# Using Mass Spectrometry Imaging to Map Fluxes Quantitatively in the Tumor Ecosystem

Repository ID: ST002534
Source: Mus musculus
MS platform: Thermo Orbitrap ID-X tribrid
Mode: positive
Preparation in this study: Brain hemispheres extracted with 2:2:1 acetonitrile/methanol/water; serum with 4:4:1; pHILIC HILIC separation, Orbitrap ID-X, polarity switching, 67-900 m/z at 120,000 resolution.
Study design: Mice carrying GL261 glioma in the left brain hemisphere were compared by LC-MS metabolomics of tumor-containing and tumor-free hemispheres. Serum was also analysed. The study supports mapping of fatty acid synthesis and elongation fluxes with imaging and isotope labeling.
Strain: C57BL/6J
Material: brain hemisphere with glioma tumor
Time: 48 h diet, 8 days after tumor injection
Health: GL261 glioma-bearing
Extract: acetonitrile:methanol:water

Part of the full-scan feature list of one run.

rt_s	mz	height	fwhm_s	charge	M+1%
122	383.217	2.8e3	27	-	-
122	133.086	2.8e3	13	-	-
122	149.023	2.7e3	7	-	-
122	810.681	2.7e3	29	-	-
122	747.574	2.7e3	27	-	-
123	171.076	5.4e4	7	-	-
123	133.063	1.1e4	22	-	-
123	125.071	6.5e3	29	-	-
123	406.953	6.2e3	11	-	-
123	356.279	6.0e3	22	-	-
123	185.100	4.6e3	11	-	-
123	401.309	4.3e3	22	-	-
123	415.211	3.9e3	27	-	-
123	839.564	3.7e3	27	-	-
123	352.321	3.6e3	18	-	-
123	780.590	3.5e3	27	-	-
123	77.013	3.4e3	20	-	-
123	129.066	3.0e3	26	-	-
123	233.915	2.7e3	13	-	-
123	275.258	2.6e3	27	-	-
125	79.041	5.6e4	42	1	13
125	162.076	9.5e3	13	-	-
125	137.045	8.4e3	9	-	-
125	221.166	8.2e3	33	-	-
125	363.310	6.7e3	24	-	-
125	556.442	6.7e3	26	-	-
125	72.081	5.4e3	23	-	-
125	247.168	4.9e3	13	-	-
125	213.095	4.4e3	31	-	-
125	469.328	3.3e3	13	-	-
127	127.073	3.3e4	46	-	-
127	304.212	3.0e4	16	1	17
127	302.196	3.0e4	20	1	13
127	146.980	2.6e4	47	-	-
127	488.358	2.5e4	22	-	-
127	444.332	2.4e4	24	1	28
127	532.385	2.1e4	22	1	26
127	252.109	1.6e4	13	-	-
127	576.411	1.6e4	31	-	-
127	88.112	1.5e4	23	-	-
127	338.342	1.5e4	22	1	30
127	203.085	1.4e4	20	-	-
127	106.053	1.3e4	11	-	-
127	424.363	1.3e4	26	-	-
127	380.337	1.1e4	24	-	-
127	87.044	8.5e3	14	-	-
127	371.316	8.1e3	22	-	-
127	113.107	6.9e3	37	-	-
127	130.086	6.7e3	18	-	-
127	403.232	5.6e3	33	-	-
127	296.258	5.0e3	14	-	-
127	118.122	4.4e3	25	-	-
127	730.574	4.2e3	27	-	-
127	718.538	4.2e3	31	-	-
127	365.207	4.2e3	27	-	-
127	496.420	4.1e3	22	-	-
127	452.394	4.0e3	16	-	-
127	101.060	3.9e3	31	-	-
127	159.113	3.6e3	26	-	-
127	767.540	3.5e3	18	-	-
127	540.446	3.3e3	14	-	-
127	469.393	3.1e3	24	-	-
127	644.494	3.0e3	22	-	-
127	290.269	2.9e3	13	-	-
127	109.076	2.7e3	27	-	-
127	665.466	2.6e3	11	-	-
127	652.570	2.6e3	11	-	-
127	741.525	2.6e3	24	-	-
129	138.091	1.8e4	14	-	-
129	400.306	1.5e4	22	-	-
129	620.437	1.3e4	24	1	44
129	113.034	1.3e4	9	-	-
129	175.108	8.9e3	13	-	-
129	89.060	7.8e3	14	-	-
129	319.284	7.4e3	20	-	-
129	118.065	7.1e3	20	-	-
129	600.468	6.7e3	16	-	-
129	103.075	5.4e3	7	-	-
129	172.080	4.6e3	11	-	-
129	420.332	4.5e3	20	-	-
129	80.037	4.1e3	22	-	-
129	188.037	3.9e3	9	-	-
129	194.117	3.7e3	29	-	-
129	109.101	3.1e3	22	-	-
129	125.107	3.0e3	33	-	-
129	513.419	2.9e3	9	-	-
131	194.084	2.8e4	40	1	12
131	137.046	1.4e4	11	-	-
131	144.066	1.0e4	16	-	-
131	93.045	8.6e3	14	-	-
131	794.560	4.8e3	16	-	-
131	189.087	4.6e3	35	-	-
131	152.057	3.7e3	31	-	-
131	187.096	3.4e3	11	-	-
132	205.118	2.0e4	14	-	-
132	141.066	1.7e4	13	-	-
132	202.175	1.7e4	7	1	11
132	283.129	1.4e4	13	-	-
132	121.966	8.4e3	13	-	-
132	132.065	8.0e3	11	-	-
132	489.362	7.2e3	25	-	-
132	664.463	6.5e3	29	-	-
132	102.091	6.2e3	24	-	-
132	171.149	5.6e3	16	-	-
132	136.076	4.5e3	13	-	-
132	110.071	4.5e3	25	-	-
132	84.044	4.3e3	14	-	-
132	84.081	4.1e3	24	-	-
132	78.009	3.8e3	37	-	-
132	425.366	3.4e3	9	-	-
134	104.071	3.7e4	40	-	-
134	226.180	1.9e4	20	1	16
134	95.060	1.8e4	11	-	-
134	151.061	1.0e4	20	-	-
134	118.086	8.9e3	26	-	-
134	244.191	5.6e3	22	-	-
134	163.075	5.6e3	24	-	-
134	91.054	5.5e3	26	-	-
134	72.081	5.2e3	11	-	-
134	219.080	4.6e3	20	-	-
134	120.065	4.0e3	27	-	-
134	124.087	3.3e3	15	-	-
136	141.065	6.0e4	15	-	-
136	171.113	5.3e4	44	-	-
136	114.055	4.4e4	9	-	-
136	154.061	8.3e3	7	-	-
136	132.102	7.0e3	11	-	-
136	280.154	6.3e3	22	-	-
136	146.027	5.9e3	14	-	-
136	152.071	5.7e3	25	-	-
136	114.054	5.6e3	31	-	-
136	336.311	4.7e3	24	-	-
136	168.069	4.6e3	29	-	-
136	149.060	4.2e3	22	-	-
136	214.252	3.7e3	14	-	-
136	170.092	2.8e3	26	-	-
136	212.164	2.8e3	13	-	-
138	112.051	1.5e4	17	-	-
138	155.034	1.3e4	14	-	-
138	246.145	1.1e4	18	-	-
138	121.086	1.1e4	9	-	-
138	107.060	7.0e3	11	-	-
138	137.065	6.2e3	9	-	-
138	222.149	4.2e3	20	-	-
138	103.131	3.3e3	37	-	-
138	520.332	3.1e3	13	-	-
138	219.097	2.9e3	17	-	-
140	212.092	5.3e4	37	-	-
140	95.060	3.9e4	6	-	-
140	132.056	1.5e4	52	-	-
140	326.196	1.2e4	20	-	-
140	598.298	9.2e3	13	1	24
140	203.180	8.3e3	27	-	-
140	82.048	6.5e3	11	-	-
140	116.037	5.7e3	27	-	-
140	344.228	5.2e3	17	-	-
140	239.106	4.8e3	18	-	-
140	279.134	4.4e3	31	-	-
140	274.164	4.0e3	18	-	-
140	373.950	3.9e3	9	-	-
140	680.480	3.8e3	9	-	-
140	110.060	3.4e3	18	-	-
140	617.180	2.9e3	16	-	-
140	98.984	2.9e3	25	-	-
141	151.061	1.8e4	13	-	-
141	469.938	8.3e3	11	-	-
141	245.150	7.9e3	20	-	-
141	203.055	6.6e3	15	-	-
141	103.075	6.3e3	13	-	-
141	123.080	6.1e3	24	-	-
141	283.175	5.0e3	13	-	-
141	206.066	3.8e3	8	-	-
141	241.093	2.9e3	11	-	-
143	240.102	1.4e4	19	-	-
143	180.088	6.2e3	9	-	-
143	129.102	6.1e3	38	-	-
143	168.102	4.8e3	11	-	-
143	163.133	3.7e3	22	-	-
143	547.915	3.7e3	11	-	-
145	189.039	8.2e3	9	-	-
145	74.096	7.5e3	20	-	-
147	266.139	6.6e3	13	-	-
149	136.058	5.7e4	11	-	-
149	213.098	3.3e4	44	-	-
149	203.085	3.0e4	22	-	-
149	270.103	2.8e4	9	-	-
149	377.145	2.7e4	11	-	-
149	326.378	2.5e4	24	-	-
149	312.130	2.4e4	11	-	-
149	138.091	2.2e4	19	-	-
149	361.139	1.7e4	11	-	-
149	468.390	1.6e4	11	-	-
149	387.180	1.5e4	6	-	-
149	133.063	1.4e4	46	-	-
149	258.170	1.4e4	9	-	-
149	666.586	1.4e4	13	-	-
149	116.143	1.3e4	11	-	-
149	476.306	1.3e4	9	-	-
149	432.280	1.1e4	6	-	-
149	113.071	9.2e3	8	-	-
149	130.050	7.6e3	6	-	-
151	453.343	1.7e4	13	-	-
153	372.078	7.3e4	20	-	-
153	269.097	4.5e4	7	-	-
153	272.097	2.7e4	16	-	-
153	227.175	2.3e4	18	-	-
153	106.052	1.8e4	28	-	-
153	85.028	1.5e4	11	-	-
153	371.081	1.4e4	24	-	-
153	83.060	1.2e4	31	-	-
153	103.075	8.0e3	9	-	-
155	119.035	5.4e4	11	-	-
155	232.149	4.7e4	22	1	17
155	183.029	2.3e4	13	-	-
155	137.046	1.7e4	20	-	-
155	67.276	1.2e4	22	-	-
156	268.087	4.8e4	14	-	-
156	194.085	3.8e4	13	-	-
156	725.138	2.8e4	13	-	-
156	268.081	2.6e4	18	-	-
156	109.051	1.2e4	18	-	-
156	90.091	1.2e4	24	-	-
158	346.081	4.2e4	16	-	-
158	551.632	3.3e4	116	-	-
158	213.098	3.1e4	7	-	-
158	88.112	2.5e4	9	-	-
158	449.059	2.3e4	13	-	-
158	112.050	2.0e4	14	-	-
158	100.076	1.6e4	9	-	-
158	468.066	1.6e4	27	-	-
158	114.091	1.3e4	22	-	-
158	75.010	1.3e4	14	-	-
158	132.102	1.1e4	33	-	-
158	118.086	1.1e4	33	-	-
160	171.113	4.8e4	14	-	-
160	528.033	4.4e4	14	-	-
160	201.036	4.0e4	16	-	-
160	461.181	1.8e4	18	-	-
160	145.133	1.6e4	16	-	-
160	155.032	1.6e4	18	-	-
160	158.154	1.5e4	26	-	-
160	86.060	1.5e4	20	-	-
160	223.021	1.5e4	22	-	-
160	150.112	1.5e4	13	-	-
160	93.045	1.5e4	28	-	-
160	89.060	1.4e4	26	-	-
160	80.024	8.6e3	22	-	-
162	480.195	3.3e4	18	-	-
162	360.363	3.1e4	35	-	-
162	542.190	3.0e4	13	-	-
162	472.037	2.2e4	13	-	-
162	227.175	2.0e4	14	-	-
162	121.086	1.6e4	24	-	-
162	269.422	9.6e3	20	-	-
163	359.104	2.7e4	16	-	-
165	130.159	2.3e4	13	-	-
165	661.200	1.3e4	7	-	-
167	150.112	1.8e4	9	-	-
167	127.073	1.7e4	7	-	-
167	136.048	9.7e3	15	-	-
167	130.086	8.6e3	17	-	-
169	126.066	1.6e4	16	-	-
169	793.557	1.2e4	30	-	-
169	245.149	1.0e4	19	-	-
169	152.070	6.2e3	13	-	-
169	103.131	4.0e3	11	-	-
171	115.070	6.8e4	15	1	11
171	81.044	3.8e4	15	-	-
171	146.980	2.3e4	26	-	-
171	115.063	2.1e4	8	-	-
171	130.050	1.5e4	7	-	-
171	203.085	1.4e4	32	-	-
171	121.086	1.4e4	11	-	-
171	227.125	1.1e4	9	-	-
171	290.086	8.7e3	13	-	-
171	123.080	8.5e3	15	-	-
171	74.096	7.7e3	15	-	-
171	189.087	6.9e3	11	-	-
171	427.378	6.2e3	23	-	-
171	246.170	3.7e3	17	-	-
173	210.134	1.9e4	24	-	-
173	145.134	1.4e4	15	-	-
173	103.075	1.0e4	17	-	-
173	298.347	5.8e3	17	-	-
173	84.044	5.3e3	9	-	-
173	654.332	5.0e3	21	-	-
173	114.055	3.1e3	21	-	-
175	212.092	3.8e4	8	-	-
175	127.073	2.7e4	8	-	-
175	138.091	1.8e4	13	-	-
175	83.060	8.7e3	13	-	-
175	206.154	5.4e3	9	-	-
175	79.029	2.6e3	24	-	-
176	834.601	9.5e3	30	-	-
176	325.154	8.6e3	13	-	-
176	116.071	8.1e3	19	-	-
176	100.076	7.5e3	8	-	-
176	141.066	6.5e3	8	-	-
176	332.324	5.8e3	11	-	-
176	91.054	5.7e3	21	-	-
176	107.060	5.7e3	32	-	-
176	253.118	5.2e3	15	-	-
176	790.538	5.2e3	19	-	-
176	146.117	4.7e3	19	-	-
176	124.087	4.4e3	15	-	-
176	451.927	4.2e3	17	-	-
176	380.337	4.1e3	34	-	-
176	120.065	3.0e3	19	-	-
176	547.915	2.9e3	13	-	-
176	121.040	2.7e3	8	-	-
178	276.180	6.1e4	25	-	-
178	126.066	4.7e4	15	-	-
178	366.152	1.2e4	13	-	-
178	256.118	5.8e3	21	-	-
178	148.097	4.6e3	13	-	-
178	775.546	2.9e3	10	-	-
178	257.149	2.8e3	11	-	-
180	137.045	4.3e4	15	-	-
180	104.037	4.2e4	77	-	-
180	274.165	1.3e4	28	-	-
180	807.572	1.0e4	41	-	-
180	158.117	9.7e3	8	-	-
180	808.585	8.5e3	28	-	-
180	89.060	7.7e3	11	-	-
180	666.586	7.2e3	28	-	-
180	90.021	7.1e3	30	-	-
180	189.087	7.0e3	8	-	-
180	469.938	6.1e3	21	-	-
180	334.338	4.8e3	39	-	-
180	72.081	4.3e3	51	-	-
180	228.196	4.0e3	26	-	-
180	746.570	3.8e3	15	-	-
180	363.177	3.8e3	15	-	-
180	730.574	3.4e3	15	-	-
180	753.562	2.9e3	19	-	-
180	214.099	2.9e3	15	-	-
182	330.060	4.0e4	19	1	12
182	314.092	1.5e4	19	-	-
182	113.034	7.4e3	10	-	-
182	184.060	6.2e3	10	-	-
182	74.060	6.1e3	13	-	-
182	736.576	4.8e3	39	-	-
182	450.129	4.0e3	13	-	-
182	211.069	4.0e3	15	-	-
182	536.164	3.0e3	13	-	-
184	212.092	5.9e4	19	-	-
184	91.028	4.1e4	6	-	-
184	122.095	3.1e4	8	-	-
184	166.070	2.2e4	9	-	-
184	271.092	1.7e4	15	-	-
184	332.325	9.8e3	11	-	-
184	276.176	5.9e3	19	-	-
184	110.071	5.7e3	17	-	-
184	691.598	5.1e3	26	-	-
184	206.154	4.6e3	11	-	-
184	832.585	4.1e3	32	1	81
186	81.044	4.9e4	8	1	12
186	194.085	2.3e4	26	1	10
186	190.107	1.5e4	7	-	-
186	158.118	1.3e4	11	-	-
186	132.056	1.3e4	11	-	-
186	275.075	1.0e4	11	-	-
186	74.060	9.9e3	9	-	-
186	277.184	8.7e3	21	-	-
186	179.048	7.5e3	32	-	-
186	121.966	7.1e3	11	-	-
186	267.059	5.6e3	13	-	-
186	809.588	5.5e3	19	-	-
186	125.071	4.6e3	49	-	-
186	289.040	4.5e3	7	-	-
186	763.604	4.2e3	39	-	-
186	162.022	4.0e3	15	-	-
186	240.142	3.7e3	15	-	-
186	110.060	3.5e3	21	-	-
186	163.133	3.2e3	15	-	-
186	403.232	2.8e3	17	-	-
186	127.087	2.7e3	13	-	-
186	215.052	2.7e3	13	-	-
188	219.097	7.7e4	18	1	9
188	138.091	1.8e4	21	-	-
188	228.098	1.6e4	17	-	-
188	116.143	1.5e4	28	-	-
188	106.053	1.4e4	15	-	-
188	145.133	1.2e4	13	-	-
188	114.091	1.1e4	9	-	-
188	84.044	1.0e4	19	-	-
188	93.045	9.8e3	17	-	-
188	74.096	8.4e3	7	-	-
188	103.075	7.2e3	11	-	-
188	89.060	7.0e3	9	-	-
188	118.065	6.6e3	19	-	-
188	128.071	6.4e3	19	-	-
188	130.086	5.9e3	36	-	-
188	657.235	5.4e3	26	-	-
188	217.118	5.1e3	22	-	-
188	203.102	4.9e3	19	-	-
188	298.097	4.7e3	17	-	-
188	409.017	4.6e3	9	-	-
188	765.526	4.5e3	34	-	-
188	193.143	4.5e3	11	-	-
